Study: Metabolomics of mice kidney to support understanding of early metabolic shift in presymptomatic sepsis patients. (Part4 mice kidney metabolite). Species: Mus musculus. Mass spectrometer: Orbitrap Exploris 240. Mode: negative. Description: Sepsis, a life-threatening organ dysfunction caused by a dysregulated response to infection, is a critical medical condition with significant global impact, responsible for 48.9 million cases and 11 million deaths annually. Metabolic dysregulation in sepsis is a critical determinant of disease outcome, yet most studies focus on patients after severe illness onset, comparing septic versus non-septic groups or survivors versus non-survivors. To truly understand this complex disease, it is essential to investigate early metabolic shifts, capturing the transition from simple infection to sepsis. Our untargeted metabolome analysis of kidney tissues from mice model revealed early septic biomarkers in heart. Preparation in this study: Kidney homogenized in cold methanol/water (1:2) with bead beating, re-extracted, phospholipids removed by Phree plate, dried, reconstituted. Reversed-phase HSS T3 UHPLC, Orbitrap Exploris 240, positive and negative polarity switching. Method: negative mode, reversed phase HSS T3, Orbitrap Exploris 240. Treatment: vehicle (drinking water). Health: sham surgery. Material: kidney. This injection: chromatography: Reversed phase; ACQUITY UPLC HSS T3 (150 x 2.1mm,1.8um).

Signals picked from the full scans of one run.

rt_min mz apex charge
5.70 375.188 1.3e6 1
5.70 438.184 8.9e5 1
5.70 89.024 5.6e5 -
5.72 235.926 1.1e6 -
5.73 225.897 8.8e5 1
5.74 244.130 8.4e5 1
5.74 215.869 5.6e5 -
5.79 593.311 1.3e6 2
5.79 89.024 6.1e5 -
5.80 218.103 2.0e7 1
5.80 112.986 6.1e6 1
5.80 437.214 5.8e6 1
5.80 332.096 4.7e6 1
5.80 258.146 2.1e6 1
5.80 306.992 1.7e6 -
5.80 490.126 1.3e6 1
5.80 88.040 1.0e6 -
5.80 342.968 7.6e5 -
5.80 271.015 7.5e5 -
5.80 343.976 6.7e5 1
5.80 526.102 6.2e5 1
5.80 308.000 6.0e5 1
5.81 235.109 1.0e6 1
5.82 382.101 1.3e6 1
5.84 187.109 2.0e6 1
5.85 221.093 6.0e5 1
5.85 89.024 5.9e5 -
5.86 201.124 1.8e7 1
5.86 595.357 7.0e6 1
5.86 512.213 2.4e6 1
5.86 346.047 2.1e6 1
5.86 336.018 1.3e6 1
5.86 492.144 1.2e6 1
5.86 476.236 1.0e6 1
5.86 678.368 9.6e5 -
5.86 590.229 9.5e5 1
5.86 502.173 9.4e5 -
5.86 325.989 6.9e5 -
5.86 539.232 5.6e5 1
5.87 504.304 7.5e5 -
5.89 231.135 3.1e6 1
5.89 338.149 1.8e6 1
5.89 416.165 1.6e6 1
5.92 225.897 7.4e5 -
5.92 135.902 7.3e5 1
5.94 172.991 8.6e6 1
5.95 229.156 4.0e6 1
5.95 89.024 6.1e5 -
5.95 374.078 5.8e5 1
5.97 332.146 9.1e5 1
5.99 259.130 4.1e6 1
6.00 641.346 9.1e5 2
6.02 245.114 2.0e6 1
6.02 227.104 1.8e6 1
6.03 651.782 8.2e5 2
6.05 129.056 1.4e6 1
6.06 233.096 4.9e6 1
6.06 293.151 1.3e6 1
6.06 89.024 5.8e5 -
6.07 251.104 5.6e6 1
6.07 467.263 2.5e6 1
6.09 278.115 1.9e6 1
6.10 582.290 6.2e5 1
6.11 330.204 1.3e7 1
6.11 444.196 1.9e6 1
6.11 661.415 6.2e5 1
6.12 229.156 1.2e7 1
6.12 459.319 1.2e6 1
6.12 374.078 8.6e5 1
6.13 288.156 8.1e6 1
6.13 346.162 4.5e6 1
6.13 89.024 6.0e5 -
6.14 261.128 1.9e6 1
6.14 402.149 1.4e6 1
6.16 875.863 1.3e6 2
6.16 203.082 9.6e5 1
6.16 293.151 9.3e5 -
6.16 525.766 5.7e5 2
6.17 575.305 8.8e5 1
6.18 190.054 1.2e6 -
6.20 235.109 3.9e6 1
6.20 531.246 3.3e6 1
6.21 265.119 2.2e7 1
6.21 129.056 3.3e6 1
6.21 379.112 1.7e6 1
6.21 364.036 8.2e5 -
6.21 221.093 7.6e5 1
6.21 354.007 6.2e5 -
6.21 584.157 5.5e5 1
6.22 691.817 1.3e6 2
6.23 423.202 6.2e5 1
6.24 501.218 9.6e5 1
6.25 261.128 9.7e5 1
6.25 322.141 6.4e5 1
6.25 89.024 5.6e5 -
6.26 293.114 2.3e6 1
6.26 425.181 7.6e5 1
6.26 503.197 7.0e5 1
6.27 827.402 7.9e5 2
6.28 245.013 3.9e6 1
